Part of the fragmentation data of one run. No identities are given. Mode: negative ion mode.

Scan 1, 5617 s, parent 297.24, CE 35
169.2088	5
170.0429	7
183.0582	100
183.9988	29
197.1761	9
198.1270	14
209.0908	6
225.2372	13
235.1436	8
250.9450	5
254.1477	6
261.9172	22
269.2113	10
279.2325	69

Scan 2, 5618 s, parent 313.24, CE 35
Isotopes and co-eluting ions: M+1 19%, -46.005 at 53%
184.8638	20
186.1928	3
228.9027	3
241.2394	5
251.2828	62
253.1884	8
267.2767	20
269.1844	34
269.8350	6
271.2149	7
293.2969	5
295.1555	100
297.1105	22
313.2416	5

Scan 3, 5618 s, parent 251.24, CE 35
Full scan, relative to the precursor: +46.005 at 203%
83.0677	4
85.0274	5
160.8008	3
205.0813	10
207.1882	12
209.2466	100
214.8676	5
223.1233	14
233.0013	19

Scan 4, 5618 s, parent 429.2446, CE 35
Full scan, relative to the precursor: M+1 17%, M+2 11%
183.1926	10
243.3031	14
244.0767	10
339.1890	42
341.1813	100
345.1900	26
355.4355	11
369.3859	18
383.2339	19
385.4546	21
387.3263	13
393.2148	24
410.4538	68
411.2592	80

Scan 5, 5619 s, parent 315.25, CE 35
223.0312	3
253.3142	31
271.1135	8
297.2513	100
299.2294	5

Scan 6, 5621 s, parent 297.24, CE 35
183.0370	63
184.0453	15
197.0230	8
198.0423	9
223.2301	10
225.1547	14
233.2612	7
235.2311	4
239.1457	5
251.3184	4
253.2510	100
262.0097	14
279.1378	52
280.9988	5

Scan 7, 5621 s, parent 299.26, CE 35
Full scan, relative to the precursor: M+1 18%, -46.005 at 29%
198.9989	11
225.2281	14
227.2140	12
230.9912	8
237.1877	21
239.1506	12
253.1720	89
261.8879	18
263.0151	21
263.8617	17
281.2574	100
282.3426	13
283.1264	56
284.1086	15

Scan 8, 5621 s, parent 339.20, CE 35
183.0106	67
184.0527	10
197.0359	5
225.1685	4
239.1059	4
245.0266	4
271.3218	9
295.1146	17
311.2874	5
321.3122	100
323.3447	17

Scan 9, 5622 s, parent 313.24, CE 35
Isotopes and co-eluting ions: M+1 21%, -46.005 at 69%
163.0717	3
179.0014	5
184.1307	5
185.0197	10
225.2431	4
249.2812	20
250.7438	4
253.2903	9
255.0838	3
267.2667	15
269.2057	17
295.2551	100
296.2178	3
297.0391	6

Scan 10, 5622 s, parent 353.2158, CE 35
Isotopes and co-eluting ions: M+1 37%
259.3084	6
291.3143	7
309.2934	3
335.3092	100
336.2316	5
337.2822	24

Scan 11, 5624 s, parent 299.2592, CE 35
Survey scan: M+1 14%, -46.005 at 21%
142.9808	11
185.2202	6
215.1819	4
221.0900	4
225.1328	3
254.3068	16
255.2429	36
261.8135	8
263.3024	12
264.1805	3
281.2414	100
281.9315	6
284.2111	3

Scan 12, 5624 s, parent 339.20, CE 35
183.0073	58
183.9485	12
185.1832	4
196.9338	5
271.2559	15
295.2128	8
297.2305	4
303.3736	3
321.2294	100
323.3629	14

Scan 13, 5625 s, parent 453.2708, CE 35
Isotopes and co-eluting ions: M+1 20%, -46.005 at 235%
200.8946	3
407.3730	100
408.7317	6
417.3804	3
435.0525	8

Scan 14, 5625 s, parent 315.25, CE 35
253.2810	25
255.2871	5
271.1752	10
287.1018	5
297.2444	100
297.9698	3
300.0731	3

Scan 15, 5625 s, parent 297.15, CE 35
182.9819	65
184.0644	8
197.1254	18
198.1802	7
199.1494	3
212.0260	3
223.2402	4
225.2503	13
233.0166	9
237.1457	5
253.2020	100
262.0931	6
269.2394	3
279.2184	46

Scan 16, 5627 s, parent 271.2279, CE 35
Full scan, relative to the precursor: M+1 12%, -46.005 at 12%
209.1678	5
211.2318	10
225.2660	47
227.0687	30
229.0354	3
235.2036	26
241.7386	5
253.2904	100
255.1068	18

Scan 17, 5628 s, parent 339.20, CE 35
170.0737	4
182.9237	75
183.9843	10
196.9909	7
239.0518	3
253.1520	4
254.9302	4
271.2288	11
295.2872	5
321.3464	100
323.2133	17

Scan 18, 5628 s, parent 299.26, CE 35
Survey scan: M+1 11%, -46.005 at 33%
130.0638	14
158.0308	12
185.0598	26
199.1935	13
225.2180	16
227.1570	11
237.2736	24
239.1899	12
255.1731	100
263.0711	75
263.7780	13
266.9192	11
280.7413	27
283.1601	60

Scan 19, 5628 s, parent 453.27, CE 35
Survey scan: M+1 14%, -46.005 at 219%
407.3063	100
434.8591	6
435.7490	9

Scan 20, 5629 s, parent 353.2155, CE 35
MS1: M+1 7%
259.3249	8
295.0519	8
309.2036	6
335.2629	100
336.3715	7
337.2681	20

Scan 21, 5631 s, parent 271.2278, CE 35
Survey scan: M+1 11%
111.0264	4
152.9524	4
156.8244	4
171.1443	4
185.2322	7
199.2363	10
209.1775	9
211.1387	13
215.1351	9
225.2012	94
227.1857	20
235.2552	23
253.1450	100
255.0133	13

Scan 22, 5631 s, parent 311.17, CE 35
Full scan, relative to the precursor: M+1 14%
169.1974	12
170.0360	3
182.9751	100
184.0583	19
197.0751	10
198.0907	4
225.2071	3
239.0564	8
267.1688	9
293.2509	52

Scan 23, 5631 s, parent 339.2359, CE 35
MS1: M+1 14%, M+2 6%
170.0088	4
183.0146	55
184.0592	6
197.0402	3
225.0664	3
241.2477	3
271.3228	7
295.1414	4
321.2895	100
323.2493	19

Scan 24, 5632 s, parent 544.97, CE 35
481.1245	100
509.4558	4
526.4362	4
527.2302	5

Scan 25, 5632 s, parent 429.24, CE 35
325.2984	9
339.3427	19
345.3298	17
349.4026	6
357.3745	17
366.0213	10
371.2738	17
383.0786	9
385.1199	15
386.4181	6
387.2992	8
393.4524	5
408.4845	9
411.1426	100

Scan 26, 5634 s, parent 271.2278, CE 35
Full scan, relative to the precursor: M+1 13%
131.1248	3
141.1061	6
186.0999	4
209.0251	7
211.0625	13
213.1773	16
216.7531	5
225.2342	64
227.1124	23
229.0546	4
241.0135	4
253.2474	100
255.0757	10

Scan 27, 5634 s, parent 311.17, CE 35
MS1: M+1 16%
169.0570	9
169.9783	5
183.0060	100
184.0203	17
197.0324	15
212.0123	4
239.0660	5
247.2863	6
249.1876	18
293.2901	48

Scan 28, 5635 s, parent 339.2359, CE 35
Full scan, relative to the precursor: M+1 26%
155.0985	3
170.0979	5
182.9718	76
184.1238	5
196.9347	4
239.0500	6
271.3017	18
275.2150	7
285.0257	3
295.2807	10
311.2198	3
321.2550	100
323.3355	12

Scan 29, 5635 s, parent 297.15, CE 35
180.9897	6
182.9818	72
184.0682	10
196.9539	18
197.9293	7
225.2389	4
226.1521	4
237.2975	4
253.3135	100
261.0340	6
261.8851	4
277.8859	4
278.7146	5
279.3190	98

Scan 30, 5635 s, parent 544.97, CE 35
481.1244	100
527.5654	4

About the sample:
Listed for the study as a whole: food metagenome, blank sample
MS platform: LTQ-FT (Thermo Fisher Scientific)
This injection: food: Yogurt; organism: food metagenome
Dataset: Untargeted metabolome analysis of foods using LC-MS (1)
